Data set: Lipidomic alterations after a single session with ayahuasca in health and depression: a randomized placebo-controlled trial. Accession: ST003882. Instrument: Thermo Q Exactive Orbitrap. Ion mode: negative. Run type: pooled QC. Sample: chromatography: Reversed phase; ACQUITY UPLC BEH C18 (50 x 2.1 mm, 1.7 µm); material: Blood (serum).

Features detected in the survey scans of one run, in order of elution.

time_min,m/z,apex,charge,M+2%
7.85,572.8047,1.0e5,-,-
7.85,233.9786,9.9e4,-,-
7.85,465.5746,9.3e4,-,-
7.85,229.1442,9.1e4,-,-
7.85,259.1187,7.7e4,-,-
7.86,347.8781,8.2e4,-,-
7.86,345.1553,8.1e4,-,-
7.87,396.9832,7.5e4,-,-
7.89,625.2373,1.2e5,-,-
7.89,287.1500,8.3e4,-,-
7.90,282.2521,1.2e5,-,-
7.90,257.2397,1.1e5,-,-
7.90,231.0873,1.1e5,-,-
7.90,255.9605,1.1e5,-,-
7.90,229.1079,8.6e4,-,-
7.90,415.1976,8.6e4,-,-
7.90,149.0607,8.4e4,-,-
7.90,287.0448,8.2e4,-,-
7.91,580.3623,1.5e5,-,-
7.91,375.2023,1.1e5,-,-
7.91,364.9279,7.5e4,-,-
7.92,465.5809,1.3e5,-,-
7.92,141.0624,1.1e5,-,-
7.92,331.1764,8.8e4,-,-
7.92,125.0431,8.7e4,-,-
7.92,182.9885,8.7e4,-,-
7.93,216.0043,1.3e5,-,-
7.93,140.9732,1.2e5,-,-
7.93,168.0302,1.1e5,-,-
7.93,217.1080,1.1e5,-,-
7.93,396.8768,7.6e4,-,-
7.95,599.2148,1.2e5,-,-
7.95,327.2541,9.5e4,-,-
7.95,259.1552,8.0e4,-,-
7.95,213.0153,7.8e4,-,-
7.95,433.2084,7.4e4,-,-
7.96,332.8839,1.3e5,-,-
7.96,227.1290,1.3e5,-,-
7.96,568.2259,1.1e5,-,-
7.96,139.0070,9.2e4,-,-
7.96,305.1605,8.5e4,-,-
7.98,352.9488,1.2e5,-,-
7.98,685.6000,1.2e5,-,-
7.98,461.2399,1.1e5,-,-
7.98,475.2537,1.0e5,-,-
7.98,350.8504,9.6e4,-,-
8.00,569.2224,1.3e5,-,-
8.00,405.2131,9.5e4,-,-
8.00,495.4416,7.5e4,-,-
8.01,431.2279,1.5e5,-,-
8.01,257.1031,1.2e5,-,-
8.02,141.0111,2.8e5,-,-
8.02,169.0169,9.7e4,-,-
8.02,449.0986,8.3e4,-,-
8.02,341.2698,8.1e4,-,-
8.03,548.2579,3.4e5,-,-
8.03,216.9938,2.1e5,-,-
8.03,816.5759,1.6e5,-,-
8.03,382.0127,1.3e5,-,-
8.03,371.1708,1.3e5,-,-
8.03,301.1293,1.1e5,-,-
8.03,243.1600,1.1e5,-,-
8.03,132.9234,9.1e4,-,-
8.03,287.1137,9.0e4,-,-
8.05,379.2522,2.7e5,-,-
8.05,351.2205,2.0e5,-,-
8.05,159.1026,1.4e5,-,-
8.05,259.1187,1.2e5,-,-
8.05,118.0411,1.2e5,-,-
8.05,315.1810,9.5e4,-,-
8.06,300.0807,1.7e5,-,-
8.06,598.2193,1.1e5,-,-
8.06,316.9248,1.0e5,-,-
8.07,568.2255,1.7e5,-,-
8.07,681.5774,1.1e5,-,-
8.07,327.2537,9.6e4,-,-
8.07,376.8915,9.0e4,-,-
8.07,131.0712,8.4e4,-,-
8.07,457.2812,8.2e4,-,-
8.07,390.2964,7.5e4,-,-
8.08,624.2358,1.9e5,-,-
8.08,661.5498,1.3e5,-,-
8.08,285.0261,1.1e5,-,-
8.08,246.9942,1.1e5,-,-
8.08,408.8692,9.2e4,-,-
8.08,320.9967,8.9e4,-,-
8.08,314.8731,8.4e4,-,-
8.09,659.5501,4.3e5,-,-
8.09,418.9133,1.3e5,-,-
8.09,285.2073,1.2e5,-,-
8.09,159.9787,1.2e5,-,-
8.09,171.0200,1.2e5,-,-
8.09,215.1651,1.1e5,-,-
8.09,231.0871,1.1e5,-,-
8.09,361.1866,8.0e4,-,-
8.11,300.2626,1.6e5,-,-
8.11,465.2537,1.6e5,-,-
8.11,387.2029,1.3e5,-,-
8.11,154.9984,1.1e5,-,-
8.11,203.0295,9.2e4,-,-
8.12,472.2829,1.3e5,-,-
8.12,287.0447,1.0e5,-,-
8.12,141.0920,1.0e5,-,-
8.12,302.9987,9.9e4,-,-
8.12,539.4667,9.7e4,-,-
8.12,343.1760,9.4e4,-,-
8.13,845.6117,4.2e5,-,-
8.13,660.5533,2.2e5,-,-
8.13,621.2078,1.5e5,-,-
8.13,375.2026,1.5e5,-,-
8.13,474.8530,1.4e5,-,-
8.13,549.2591,1.3e5,-,-
8.13,241.1446,1.3e5,-,-
8.13,157.0506,1.3e5,-,-
8.13,224.9929,8.8e4,-,-
8.14,118.9182,2.1e5,-,-
8.14,408.2864,1.7e5,-,-
8.14,183.0330,1.3e5,-,-
8.14,127.9965,1.3e5,-,-
8.14,165.0408,9.3e4,-,-
8.15,492.2465,3.1e5,-,-
8.15,641.2610,1.5e5,-,-
8.15,273.1345,1.4e5,-,-
8.15,433.2095,1.1e5,-,-
8.17,259.1551,1.5e5,-,-
8.17,155.1078,1.2e5,-,-
8.17,466.5759,1.1e5,-,-
8.17,341.1959,1.1e5,-,-
8.17,173.0455,1.1e5,-,-
8.17,227.0924,8.0e4,-,-
8.18,137.0275,4.0e5,-,-
8.18,567.2243,3.2e5,-,-
8.18,407.2653,2.9e5,-,-
8.18,112.0016,1.5e5,-,-
8.18,509.3573,1.5e5,-,-
8.18,127.0400,1.3e5,-,-
8.18,440.2504,1.1e5,-,-
8.18,394.9809,1.1e5,-,-
8.18,333.1552,9.9e4,-,-
8.18,562.2871,8.3e4,-,-
8.19,663.3189,1.9e5,-,-
8.19,331.1765,1.1e5,-,-
8.19,313.2386,9.9e4,-,-
8.19,437.0250,9.9e4,-,-
8.19,301.0778,9.7e4,-,-
8.20,525.3094,1.5e5,-,-
8.20,561.4517,1.4e5,-,-
8.20,224.0232,1.2e5,-,-
8.20,276.9431,1.1e5,-,-
8.20,478.3270,1.1e5,-,-
8.20,615.2697,1.1e5,-,-
8.20,122.0329,1.0e5,-,-
8.20,319.0336,8.4e4,-,-
8.22,465.0415,3.4e5,-,-
8.22,216.9947,2.1e5,-,-
8.22,345.1554,1.1e5,-,-
8.23,597.2177,2.3e5,-,-
8.23,327.1805,1.9e5,-,-
8.23,403.1972,1.2e5,-,-
8.23,446.2606,1.0e5,-,-
8.23,287.1863,8.6e4,-,-
8.24,563.2745,2.2e5,-,-
8.24,857.5175,2.2e5,-,-
8.24,196.9943,2.2e5,-,-
8.24,257.2396,1.8e5,-,-
8.24,317.1604,1.7e5,-,-
8.24,227.1653,1.6e5,-,-
8.24,123.0564,1.2e5,-,-
8.24,595.2764,9.2e4,-,-
8.25,201.0769,1.4e5,-,-
8.25,625.2360,1.2e5,-,-
8.25,403.2702,8.9e4,-,-
8.26,257.1396,1.8e5,-,-
8.26,517.2797,1.5e5,-,-
8.26,255.1238,1.4e5,-,-
8.26,586.3341,1.3e5,-,-
8.26,465.2348,1.3e5,-,-
8.26,485.3068,1.3e5,-,-
8.26,387.2754,1.1e5,-,-
8.26,303.1813,8.8e4,-,-
8.27,248.0799,2.1e5,-,-
8.27,271.2280,1.7e5,-,-
8.27,588.3064,1.5e5,-,-
8.27,529.2693,1.5e5,-,-
8.27,329.1603,1.2e5,-,-
8.29,438.2777,2.1e5,-,-
8.29,485.2136,1.7e5,-,-
8.30,842.5914,3.8e5,1,-
8.30,141.0124,2.6e5,-,-
8.30,537.4875,2.4e5,-,-
8.30,355.0104,2.0e5,-,-
8.30,833.5187,1.9e5,-,-
8.30,548.3134,1.8e5,-,-
8.30,186.1135,1.5e5,-,-
8.30,357.1918,1.3e5,-,-
8.30,405.2132,1.1e5,-,-
8.30,158.9889,9.6e4,-,-
8.31,253.2172,2.8e5,-,-
8.31,211.1340,1.8e5,-,-
8.31,239.1288,1.7e5,-,-
8.31,125.0971,1.7e5,-,-
8.31,693.2468,1.5e5,-,-
8.31,495.4417,1.3e5,-,-
8.31,789.6124,1.3e5,-,-
8.31,274.9624,1.2e5,-,-
8.31,429.2121,8.7e4,-,-
8.32,141.0112,2.8e5,-,-
8.34,465.4305,3.9e5,-,-
8.34,463.2930,2.1e5,-,-
8.34,393.1706,1.4e5,-,-
8.34,209.0044,1.0e5,-,-
8.35,141.0920,1.4e5,-,-
8.35,543.3212,1.3e5,-,-
8.36,522.2384,3.1e5,-,-
8.36,465.5838,2.9e5,-,-
8.36,465.2435,2.3e5,-,-
8.36,156.9810,2.1e5,-,-
8.36,228.0454,2.0e5,-,-
8.36,431.2276,1.8e5,-,-
8.36,691.5603,1.6e5,-,-
8.36,581.4790,1.5e5,-,-
8.36,333.1553,1.1e5,-,-
8.36,509.3342,1.1e5,-,-
8.37,285.0264,1.6e5,-,-
8.37,660.5534,1.3e5,-,-
8.37,157.0505,1.1e5,-,-
8.37,616.2717,1.1e5,-,-
8.37,278.0007,9.9e4,-,-
8.38,401.2185,1.6e5,-,-
8.38,375.1663,1.2e5,-,-
8.40,445.2677,2.5e5,-,-
8.40,203.0295,1.4e5,-,-
8.40,291.0076,1.1e5,-,-
8.40,127.0764,1.1e5,-,-
8.41,183.0330,1.4e5,-,-
8.41,389.1818,1.3e5,-,-
8.41,423.2599,1.3e5,-,-
8.41,194.9886,1.1e5,-,-
8.42,229.1443,1.6e5,-,-
8.42,415.2332,1.5e5,-,-
8.42,125.0432,1.2e5,-,-
8.42,229.0447,1.1e5,-,-
8.42,245.1032,1.1e5,-,-
8.43,503.2131,3.9e5,-,-
8.43,588.3069,1.5e5,-,-
8.43,256.9460,1.3e5,-,-
8.44,116.9209,2.6e5,-,-
8.44,336.9098,2.2e5,-,-
8.44,280.2360,2.1e5,-,-
8.44,282.2521,2.0e5,-,-
8.44,687.5408,1.9e5,-,-
8.44,621.2077,1.8e5,-,-
8.44,360.9769,1.6e5,-,-
8.44,543.3207,1.5e5,-,-
8.44,487.2093,1.3e5,-,-
8.44,131.0713,1.2e5,-,-
8.45,137.0274,3.9e5,-,-
8.45,542.3003,3.2e5,-,-
8.45,775.6127,2.2e5,-,-
8.45,913.5562,1.7e5,-,-
8.45,495.3175,1.4e5,-,-
8.45,162.0197,1.2e5,-,-
8.45,300.2627,1.2e5,-,-
8.45,545.2276,1.2e5,-,-
8.45,173.0818,1.0e5,-,-
8.47,141.0226,3.5e5,-,-
8.47,506.2432,3.4e5,-,-
8.47,201.0769,1.8e5,-,-
8.47,359.2079,1.5e5,-,-
8.47,392.3089,1.4e5,-,-
8.47,303.1816,1.0e5,-,-
8.48,311.9015,1.7e5,-,-
8.48,392.9051,1.5e5,-,-
8.48,186.1136,1.4e5,-,-
8.49,840.5761,4.0e5,-,-
8.49,547.2963,3.7e5,-,-
8.49,465.5705,3.6e5,-,-
8.49,466.2650,2.1e5,-,-
8.49,529.2695,2.0e5,-,-
8.49,229.1081,1.3e5,-,-
8.49,616.2725,1.1e5,-,-
8.49,126.9872,1.1e5,-,-
8.50,141.0612,1.9e5,-,-
8.50,173.0453,1.8e5,-,-
8.52,381.3375,2.9e5,-,-
8.52,242.1761,2.7e5,-,-
8.52,465.4111,1.4e5,-,-
8.52,367.2616,1.4e5,-,-
8.53,465.5844,2.8e5,-,-
8.53,841.5775,2.2e5,-,-
8.53,357.1918,1.9e5,-,-
8.53,234.9757,1.6e5,-,-
8.53,377.0033,1.5e5,-,-
8.53,671.2950,1.4e5,-,-
8.53,259.1187,1.2e5,-,-
8.54,299.1497,1.8e5,-,-
8.54,298.1564,1.7e5,-,-
8.54,157.0506,1.7e5,-,-
8.54,663.5297,1.5e5,-,-
8.54,225.1133,1.2e5,-,-
8.55,337.2359,4.2e5,-,-
8.55,217.0139,3.2e5,-,-
8.55,565.3792,2.6e5,-,-
8.55,241.1807,2.0e5,-,-
8.55,434.8603,1.9e5,-,-
8.55,401.2186,1.5e5,-,-
8.55,182.9886,1.4e5,-,-
8.55,224.9930,1.3e5,-,-
8.56,641.2602,1.8e5,-,-
8.56,127.9965,1.7e5,-,-
8.56,287.0447,1.5e5,-,-
8.56,213.0152,1.5e5,-,-
8.56,503.2856,1.3e5,-,-
8.58,466.3372,3.4e5,-,-
8.58,216.9942,3.1e5,-,-
8.58,264.1606,2.3e5,-,-
8.58,203.0293,1.8e5,-,-
8.58,485.2141,1.7e5,-,-
8.58,401.1814,1.6e5,-,-
8.58,549.2946,1.5e5,-,-
8.58,246.9940,1.3e5,-,-
8.59,331.1763,1.5e5,-,-
8.59,437.0255,1.4e5,-,-
8.59,415.2328,1.2e5,-,-
8.59,163.0399,1.2e5,-,-
8.60,141.0110,3.5e5,-,-
8.60,185.0277,2.0e5,-,-
8.60,593.5151,2.0e5,-,-
8.60,125.0431,1.5e5,-,-
8.60,364.9856,1.5e5,-,-
8.60,269.0131,1.4e5,-,-
8.60,293.8913,1.2e5,-,-
8.60,338.2397,1.2e5,-,-
8.61,137.0275,3.5e5,-,-
8.61,446.2606,2.1e5,-,-
8.61,248.0801,1.7e5,-,-
8.61,358.9460,1.6e5,-,-
8.61,687.5414,1.6e5,-,-
8.61,259.1551,1.5e5,-,-
8.61,221.0665,1.5e5,-,-
8.61,200.9450,1.4e5,-,-
8.61,509.3151,1.4e5,-,-
8.61,341.1961,1.3e5,-,-
8.61,227.1289,1.2e5,-,-
8.62,423.3842,3.5e5,-,-
8.62,563.2757,3.2e5,-,-
8.62,273.1344,2.2e5,-,-
8.62,387.3297,1.9e5,-,-
8.62,434.9324,1.8e5,-,-
8.62,336.9643,1.7e5,-,-
8.62,731.4781,1.5e5,-,-
8.62,162.0196,1.5e5,-,-
8.62,264.9462,1.4e5,-,-
8.62,345.2279,1.4e5,-,-
8.62,116.0799,1.3e5,-,-
8.62,156.0049,1.3e5,-,-
8.62,239.1288,1.2e5,-,-
8.64,565.2678,3.9e5,-,-
8.64,717.4618,2.1e5,-,-
8.64,586.3338,2.0e5,-,-
8.64,317.1967,1.1e5,-,-
8.65,391.3054,3.6e5,-,-
8.65,793.5678,2.1e5,-,-
8.65,517.2798,1.5e5,-,-
8.65,122.0328,1.1e5,-,-
8.66,465.0479,4.0e5,-,-
8.66,545.2840,3.3e5,-,-
8.66,118.9695,2.4e5,-,-
8.66,267.2330,2.0e5,-,-
8.66,168.0196,1.7e5,-,-
8.66,140.9729,1.6e5,-,-
8.66,393.1704,1.4e5,-,-
8.67,245.9970,2.0e5,-,-
8.67,280.2361,1.6e5,-,-
8.67,213.0152,1.6e5,-,-
8.68,715.2863,2.0e5,-,-
8.68,510.3532,1.9e5,-,-
8.68,234.1578,1.9e5,-,-
8.68,224.0232,1.6e5,-,-
8.68,216.9200,1.2e5,-,-
8.70,417.3406,3.6e5,-,-
8.70,327.2540,1.6e5,-,-
8.70,394.9810,1.5e5,-,-
8.70,294.1791,1.3e5,-,-
8.71,202.0294,3.1e5,-,-
8.71,257.1395,2.2e5,-,-
8.71,411.3484,2.2e5,-,-
8.71,217.0876,1.8e5,-,-
8.71,509.3341,1.5e5,-,-
8.71,466.0347,1.4e5,-,-
8.71,333.1554,1.2e5,-,-
8.72,846.6206,3.3e5,-,-
8.72,515.2811,3.0e5,-,-
8.72,116.3283,2.8e5,-,-
8.72,675.5420,2.6e5,-,-
8.72,839.5734,2.5e5,-,-
8.72,647.5109,2.4e5,-,-
8.72,676.2918,2.3e5,-,-
8.72,215.0098,2.3e5,-,-
8.72,425.3643,2.2e5,-,-
